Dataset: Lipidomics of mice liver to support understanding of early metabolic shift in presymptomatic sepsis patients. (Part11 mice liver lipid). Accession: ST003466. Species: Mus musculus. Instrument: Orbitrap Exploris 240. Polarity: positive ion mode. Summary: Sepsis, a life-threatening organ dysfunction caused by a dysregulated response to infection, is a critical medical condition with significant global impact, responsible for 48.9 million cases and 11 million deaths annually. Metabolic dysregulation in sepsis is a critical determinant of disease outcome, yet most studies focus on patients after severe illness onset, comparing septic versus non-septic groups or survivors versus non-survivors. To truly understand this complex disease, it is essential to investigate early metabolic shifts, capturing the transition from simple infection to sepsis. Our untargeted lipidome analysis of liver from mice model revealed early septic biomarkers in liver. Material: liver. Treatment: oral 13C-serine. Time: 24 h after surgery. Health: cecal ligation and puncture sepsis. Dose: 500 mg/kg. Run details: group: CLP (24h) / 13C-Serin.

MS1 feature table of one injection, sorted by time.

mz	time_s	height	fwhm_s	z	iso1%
1048.203	572	6.5e5	12	-	-
958.277	572	5.9e5	9	-	-
931.200	572	5.8e5	6	-	-
980.515	572	4.6e5	15	-	-
909.231	572	4.5e5	8	-	-
819.637	572	3.1e5	4	-	-
861.520	572	2.8e5	3	-	-
915.117	572	6.7e5	8	1	73
932.205	572	5.9e5	6	-	-
934.200	572	3.0e5	6	-	-
984.310	573	1.4e6	11	-	-
224.128	573	1.0e6	101	-	-
949.181	573	6.2e5	8	1	48
859.305	573	5.0e5	8	-	-
954.282	574	2.5e6	10	1	89
1046.204	574	1.4e6	12	-	-
1044.202	574	1.3e6	12	-	-
1002.266	574	1.3e6	12	1	74
614.180	574	1.2e6	8	-	-
969.300	574	8.2e5	10	1	83
839.211	574	6.2e5	12	-	-
986.307	574	4.3e5	10	-	-
953.248	574	3.6e5	4	-	-
923.219	574	2.6e6	8	1	67
922.216	574	2.6e6	8	-	-
938.231	574	6.3e5	8	1	56
936.307	574	5.8e5	7	-	-
920.201	574	3.9e5	6	-	-
936.299	575	6.1e5	10	1	92
1100.266	575	3.6e5	5	1	90
679.472	575	3.1e5	4	-	-
1000.268	576	1.3e6	9	1	96
658.539	576	4.1e5	7	-	-
752.560	576	2.9e5	5	-	-
611.608	577	2.0e6	9	1	46
1098.011	577	1.2e6	7	1	86
1047.200	577	8.4e5	13	-	-
1029.171	577	6.1e5	10	1	89
862.633	577	5.4e5	12	1	59
1320.080	577	5.3e5	5	-	-
576.475	578	2.4e6	7	1	42
522.515	578	1.2e6	9	-	-
808.079	578	4.4e5	4	-	-
663.496	578	4.0e5	5	-	-
1102.264	578	3.8e5	7	-	-
804.566	578	3.3e5	5	2	133
892.542	578	3.2e5	6	-	-
597.593	579	5.1e5	6	1	45
521.512	579	3.5e6	9	-	-
1370.095	579	1.7e6	7	1	92
864.072	579	5.3e5	12	-	-
832.046	579	4.4e5	11	-	-
768.554	580	1.7e6	11	1	54
900.571	580	1.0e6	16	-	-
1161.236	580	7.1e5	8	1	108
425.279	580	6.7e5	10	-	-
541.530	580	5.6e5	8	-	-
868.651	580	3.8e5	7	-	-
757.555	580	3.2e5	7	-	-
1104.170	581	3.0e6	10	-	-
806.571	581	1.0e6	14	1	65
851.560	581	8.7e5	11	-	-
831.505	581	8.3e5	12	-	-
1236.840	581	6.4e5	4	-	-
1160.231	581	4.9e5	14	-	-
1260.370	581	4.2e5	4	-	-
833.638	581	4.0e5	5	-	-
816.540	581	1.2e6	13	-	-
203.081	581	9.1e5	10	-	-
202.647	581	7.2e5	8	-	-
1106.171	582	3.0e6	10	-	-
829.576	582	1.4e6	7	2	79
202.653	582	1.3e6	10	-	-
1216.826	582	6.7e5	9	2	104
883.688	582	6.2e5	12	-	-
202.775	582	3.8e5	6	-	-
1105.169	583	2.5e6	11	-	-
820.551	583	1.5e6	8	1	50
833.087	583	1.4e6	8	-	-
821.593	583	1.3e6	9	2	141
865.640	583	1.3e6	9	1	60
1108.168	583	1.2e6	10	1	52
770.605	583	1.2e6	10	-	-
1226.879	583	9.9e5	8	-	-
895.558	583	9.5e5	10	-	-
202.904	583	6.9e5	10	-	-
1228.357	583	7.4e5	10	2	96
1225.344	583	6.8e5	9	2	137
651.532	583	6.5e5	10	-	-
813.559	583	5.9e5	8	-	-
901.575	583	5.5e5	15	-	-
796.568	584	1.9e6	9	-	-
830.502	584	1.4e6	12	-	-
821.049	585	1.2e6	8	2	63
1227.387	585	1.1e6	5	-	-
792.650	585	1.1e6	10	-	-
810.097	585	6.7e5	10	-	-
756.551	585	6.2e5	14	-	-
771.609	585	5.2e5	12	-	-
227.449	585	4.6e5	14	-	-
1107.167	585	1.8e6	10	-	-
927.270	585	1.6e6	12	-	-
424.778	585	1.5e6	10	-	-
1028.171	585	9.0e5	5	-	-
1163.233	585	5.2e5	8	-	-
892.543	585	5.0e5	10	-	-
869.653	585	4.5e5	6	-	-
1260.884	585	4.0e5	3	2	143
389.397	585	3.8e5	19	-	-
966.561	586	6.9e5	16	1	62
824.555	587	1.5e6	14	1	46
894.556	587	1.4e6	15	-	-
876.503	587	5.9e5	10	-	-
901.185	587	5.2e5	7	-	-
890.281	587	2.0e6	9	1	83
921.203	587	1.2e6	10	-	-
920.201	587	1.1e6	11	-	-
879.158	587	9.6e5	14	-	-
890.540	587	6.1e5	13	-	-
819.573	588	1.5e6	10	1	46
893.282	588	8.4e5	8	-	-
1029.169	588	5.3e5	5	1	84
863.252	589	3.6e5	7	-	-
858.598	589	1.6e6	7	1	61
878.158	589	1.2e6	10	-	-
874.571	589	4.5e5	7	1	59
862.250	589	4.0e5	7	-	-
868.652	589	3.9e5	7	-	-
936.233	590	4.0e6	8	1	81
950.248	590	3.3e6	10	1	89
818.568	590	2.8e6	10	-	-
915.117	590	2.5e6	7	1	71
892.284	590	1.5e6	10	-	-
899.140	590	1.2e6	8	1	86
371.241	590	4.3e5	13	-	-
877.158	591	1.3e6	16	-	-
1045.204	591	2.8e6	12	-	-
682.541	591	2.3e6	5	-	-
784.585	591	2.2e6	3	1	53
742.538	591	9.2e5	3	-	-
632.526	591	6.6e5	5	-	-
880.158	591	6.0e5	17	-	-
583.513	591	4.9e5	9	-	-
750.541	591	4.6e5	6	-	-
724.531	591	3.8e5	3	-	-
708.556	591	3.3e5	3	-	-
841.213	591	2.9e5	5	-	-
1196.222	591	2.9e5	4	-	-
910.213	592	3.4e5	10	-	-
587.465	593	1.4e6	8	-	-
603.439	593	1.1e6	10	1	39
1072.234	593	1.1e6	7	1	91
878.283	593	3.1e5	10	1	85
1048.202	593	1.0e6	12	1	42
610.540	593	3.9e5	9	1	48
1086.249	593	3.6e5	9	1	92
582.509	594	1.2e6	10	-	-
852.248	594	6.7e5	21	-	-
1101.265	594	6.4e5	9	1	99
815.214	594	1.1e6	9	-	-
816.214	594	9.4e5	9	-	-
817.213	594	8.3e5	10	1	49
588.469	595	5.4e5	8	-	-
1100.267	596	7.3e5	10	-	-
282.905	597	3.3e5	13	-	-
1030.278	599	7.9e5	8	1	79
1059.310	599	6.3e5	7	1	84
862.633	599	3.7e5	13	-	-
708.512	600	8.0e5	10	1	61
762.235	600	7.6e5	11	-	-
738.549	600	2.8e5	9	-	-
761.239	600	9.6e5	10	-	-
1045.291	600	2.9e5	5	-	-
1058.311	601	6.7e5	7	-	-
1020.540	601	3.8e5	3	-	-
1003.250	602	1.7e6	10	1	78
848.615	602	1.2e6	13	1	58
866.544	602	9.6e5	3	-	-
893.561	602	7.4e5	6	-	-
848.557	602	6.6e5	4	-	-
844.652	602	6.4e5	6	-	-
868.546	602	5.4e5	5	-	-
723.533	602	2.9e5	7	-	-
970.556	602	1.0e6	7	1	49
874.068	602	8.0e5	5	-	-
855.574	602	6.3e5	14	-	-
1006.529	602	5.5e5	5	-	-
877.573	603	1.5e6	8	-	-
840.569	603	9.2e5	11	-	-
1225.379	604	3.3e6	12	-	-
1233.869	604	1.3e6	10	-	-
872.558	604	8.4e5	11	-	-
927.253	604	6.3e5	8	-	-
945.576	604	4.6e5	5	-	-
681.482	604	4.0e5	7	-	-
1002.246	604	1.5e6	10	-	-
788.531	604	1.1e6	10	-	-
1200.880	604	9.6e5	7	-	-
1005.246	604	9.0e5	12	-	-
827.566	604	8.6e5	8	-	-
